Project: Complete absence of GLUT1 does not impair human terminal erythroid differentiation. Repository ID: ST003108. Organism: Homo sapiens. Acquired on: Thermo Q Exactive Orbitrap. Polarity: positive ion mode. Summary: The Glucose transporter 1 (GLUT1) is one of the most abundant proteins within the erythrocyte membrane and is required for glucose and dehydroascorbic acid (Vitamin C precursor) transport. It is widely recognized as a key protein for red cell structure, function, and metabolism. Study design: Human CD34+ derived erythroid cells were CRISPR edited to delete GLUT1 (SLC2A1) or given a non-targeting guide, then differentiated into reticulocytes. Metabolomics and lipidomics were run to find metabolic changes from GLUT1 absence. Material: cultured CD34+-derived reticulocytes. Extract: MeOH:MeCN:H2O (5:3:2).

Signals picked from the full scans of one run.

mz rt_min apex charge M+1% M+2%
151.0241 1.84 4.1e5 - - -
191.0708 1.84 3.1e5 - - -
190.0712 1.85 3.6e6 1 6 7
111.0205 1.85 2.9e6 - - -
110.0204 1.85 2.2e6 - - -
139.9878 1.85 1.2e6 1 4 38
112.0183 1.85 1.1e6 - - -
114.0737 1.85 9.9e5 - - -
154.9901 1.85 8.4e5 1 4 40
182.9850 1.85 4.4e5 1 4 91
240.0863 1.85 3.2e5 - - -
100.5104 1.85 3.0e5 - - -
115.9644 1.85 4.5e5 - - -
615.1790 1.86 7.8e6 1 38 8
384.2922 1.86 6.7e5 1 20 -
309.2267 1.86 4.2e5 1 16 -
257.2219 1.86 3.1e5 1 14 -
109.1015 1.87 7.5e6 1 9 -
83.0611 1.87 1.6e6 1 4 -
127.1118 1.87 9.0e5 1 10 -
163.1327 1.87 5.7e5 1 10 -
195.1378 1.87 3.4e5 1 9 -
146.0599 1.87 3.2e5 - - -
160.0426 1.89 8.2e5 - - -
335.1054 1.89 6.1e5 1 18 11
462.3571 1.89 4.6e5 1 31 -
176.0705 1.89 4.5e5 - - -
341.1954 1.89 3.1e5 - - -
216.1957 1.89 3.0e5 - - -
274.2734 1.90 8.0e6 1 18 -
200.1643 1.90 1.3e6 1 12 -
222.1462 1.90 7.2e5 1 10 -
301.2845 1.90 4.5e5 - - -
183.1378 1.90 2.9e5 - - -
226.1799 1.91 2.3e6 1 13 -
244.1905 1.91 8.8e5 1 12 -
266.1723 1.91 7.5e5 1 15 -
315.1334 1.91 6.0e5 1 18 -
427.2661 1.91 7.3e5 1 23 -
200.2370 1.92 4.5e6 1 13 -
186.1307 1.93 1.4e6 1 9 -
288.2892 1.93 5.4e5 1 18 -
214.2525 1.94 1.4e7 1 15 1
230.2476 1.94 1.4e6 1 16 -
343.2950 1.94 4.0e5 1 19 -
352.2242 1.95 3.4e5 - - -
236.1618 1.95 3.2e5 - - -
166.0861 1.96 1.6e6 1 9 -
295.2263 1.96 6.7e5 1 21 -
353.2291 1.96 7.6e5 1 18 -
331.2473 1.96 7.0e5 1 20 -
302.3048 1.96 4.0e5 1 20 -
313.2367 1.96 3.1e5 1 21 -
301.1824 1.97 5.1e5 1 15 -
219.1013 1.97 3.7e5 1 15 -
427.2659 1.97 3.7e5 1 26 -
300.2891 1.98 5.6e5 1 19 -
228.2682 1.99 3.7e6 1 16 -
211.1326 1.99 4.0e5 1 13 -
136.0214 1.99 3.9e5 - - -
258.2787 1.99 2.1e6 1 17 -
304.2992 1.99 1.6e6 1 24 -
242.2837 2.00 6.0e6 1 17 1
228.1955 2.00 5.3e6 1 14 1
250.1773 2.00 2.3e6 1 13 -
378.2396 2.00 1.2e6 - - -
616.1754 2.00 1.1e6 1 42 9
193.1584 2.00 5.3e5 1 14 -
211.1689 2.00 5.3e5 1 13 -
175.1479 2.00 3.5e5 - - -
213.1093 2.00 2.8e5 - - -
424.3412 2.01 9.2e5 1 27 -
299.3051 2.01 3.8e5 1 22 -
327.3363 2.01 3.8e5 1 20 -
255.1586 2.01 3.7e5 - - -
223.0632 2.01 1.2e7 1 2 10
224.0625 2.01 1.4e6 1 9 7
213.1458 2.01 5.8e5 1 11 -
248.0585 2.01 3.8e5 - - -
191.1638 2.01 3.4e5 - - -
281.2945 2.02 1.4e6 1 17 -
330.3359 2.02 1.3e6 1 19 -
328.2111 2.02 5.7e5 1 17 -
298.3462 2.02 3.2e5 1 22 -
353.2291 2.03 1.9e6 1 20 -
277.1793 2.03 8.4e5 1 19 -
331.2471 2.03 4.4e5 1 18 -
295.2261 2.03 3.8e5 1 19 -
161.0958 2.03 3.1e5 - - -
224.1461 2.03 3.1e5 - - -
262.1433 2.03 3.1e5 - - -
341.1952 2.03 7.7e6 1 20 3
419.2394 2.03 6.7e6 1 24 4
285.1325 2.03 5.2e6 1 16 2
267.1221 2.03 4.0e6 1 15 -
414.2841 2.03 3.7e6 1 25 4
397.2577 2.03 3.1e6 1 26 4
323.1846 2.03 1.2e6 1 19 -
435.2134 2.03 6.4e5 1 26 7
379.2454 2.03 3.7e5 - - -
107.0494 2.03 3.4e5 1 9 -
400.3414 2.04 3.0e6 - - -
760.5833 2.04 1.6e6 1 49 13
259.1688 2.04 6.0e5 1 19 -
786.5989 2.04 5.9e5 1 48 28
734.5679 2.04 3.7e5 1 41 11
332.3305 2.05 3.4e6 1 26 3
225.1481 2.05 8.9e5 1 14 -
311.1846 2.05 4.4e6 1 19 2
401.3408 2.05 4.2e6 1 30 4
333.1665 2.05 1.5e6 1 18 2
426.3568 2.05 1.2e6 1 26 -
355.1484 2.05 2.9e5 - - -
524.3702 2.05 2.8e5 1 32 6
158.1538 2.06 1.6e6 1 10 -
211.1690 2.07 9.6e5 1 13 -
355.0693 2.07 5.1e5 1 25 17
270.3150 2.07 3.4e5 1 18 -
326.3775 2.08 5.3e5 1 26 -
284.3307 2.08 4.6e5 1 19 -
295.1899 2.08 3.3e5 1 20 -
358.3673 2.10 1.1e6 1 24 3
309.3258 2.10 5.3e5 1 21 -
107.0495 2.11 8.5e5 1 8 -
782.5654 2.12 1.5e6 1 45 13
808.5810 2.12 5.2e5 1 52 -
756.5500 2.12 3.2e5 1 45 -
601.3466 2.12 2.8e5 1 37 -
428.3728 2.12 9.1e5 1 26 3
281.0507 2.12 6.0e5 - - -
317.1718 2.12 2.8e5 1 18 -
297.0819 2.13 2.7e6 - - -
223.0633 2.13 2.3e6 - - -
360.3619 2.13 8.7e5 1 28 3
298.0813 2.13 5.2e5 - - -
299.0786 2.13 3.7e5 1 12 -
224.0630 2.13 2.9e5 - - -
323.1589 2.14 3.6e5 1 19 -
85.0404 2.22 5.7e5 - - -
243.1357 2.22 4.6e5 1 15 -
459.3557 2.22 2.8e5 1 29 -
395.3633 2.23 1.0e6 1 26 4
267.1720 2.23 3.5e5 1 11 -
297.0824 2.24 3.0e6 - - -
389.1118 2.24 3.0e6 1 30 16
371.1013 2.24 2.8e6 1 29 17
223.0638 2.24 2.6e6 1 3 9
411.0938 2.24 1.5e6 1 31 19
149.0450 2.24 1.2e6 1 4 7
190.0715 2.24 8.5e5 1 6 6
298.0817 2.24 5.5e5 - - -
281.0511 2.24 5.0e5 - - -
167.0556 2.24 4.7e5 - - -
299.0791 2.24 3.9e5 1 13 -
224.0633 2.24 3.5e5 - - -
81.0455 2.28 3.5e5 1 5 -
301.1406 2.29 8.0e5 1 18 -
149.0233 2.29 6.4e5 1 9 -
279.1587 2.29 3.6e5 1 18 -
338.3412 2.30 1.1e6 1 25 3
637.4930 2.37 4.4e5 1 44 10
85.0403 2.40 7.1e5 1 3 -
100.0637 2.40 3.2e5 - - -
463.1300 2.41 4.8e6 1 40 24
223.0635 2.41 2.6e6 1 4 10
297.0821 2.41 2.5e6 - - -
485.1121 2.41 2.2e6 1 41 23
371.1009 2.41 2.1e6 1 28 17
480.1567 2.41 1.9e6 1 40 24
445.1196 2.41 1.7e6 1 38 22
149.0449 2.41 1.0e6 1 4 7
508.1881 2.41 8.7e5 1 41 25
190.0713 2.41 7.9e5 1 5 7
501.0859 2.41 5.9e5 1 40 31
281.0507 2.41 5.3e5 1 16 14
298.0812 2.41 4.9e5 - - -
167.0554 2.41 4.3e5 - - -
224.0631 2.41 3.5e5 - - -
299.0788 2.41 3.2e5 - - -
679.4178 2.45 1.9e6 1 44 11
674.4624 2.45 1.7e6 1 44 11
695.3915 2.45 4.1e5 1 43 14
144.9821 2.46 1.1e6 - - -
398.2323 2.50 2.8e5 1 23 -
524.3708 2.50 8.7e5 1 29 6
546.3526 2.50 3.8e5 1 32 -
468.3891 2.50 3.2e5 1 29 5
601.3524 2.50 2.8e5 1 42 -
424.3627 2.51 3.8e5 1 25 -
380.3366 2.51 3.0e5 1 22 -
327.3002 2.54 3.8e5 1 21 -
349.2822 2.54 3.6e5 1 21 -
85.0404 2.58 6.5e5 1 4 -
81.0455 2.58 4.3e5 - - -
100.0637 2.58 3.6e5 - - -
85.0404 2.62 5.1e5 - - -
81.0455 2.62 4.8e5 1 5 -
83.0611 2.62 4.5e5 - - -
99.0558 2.62 3.2e5 - - -
100.0636 2.62 2.8e5 - - -
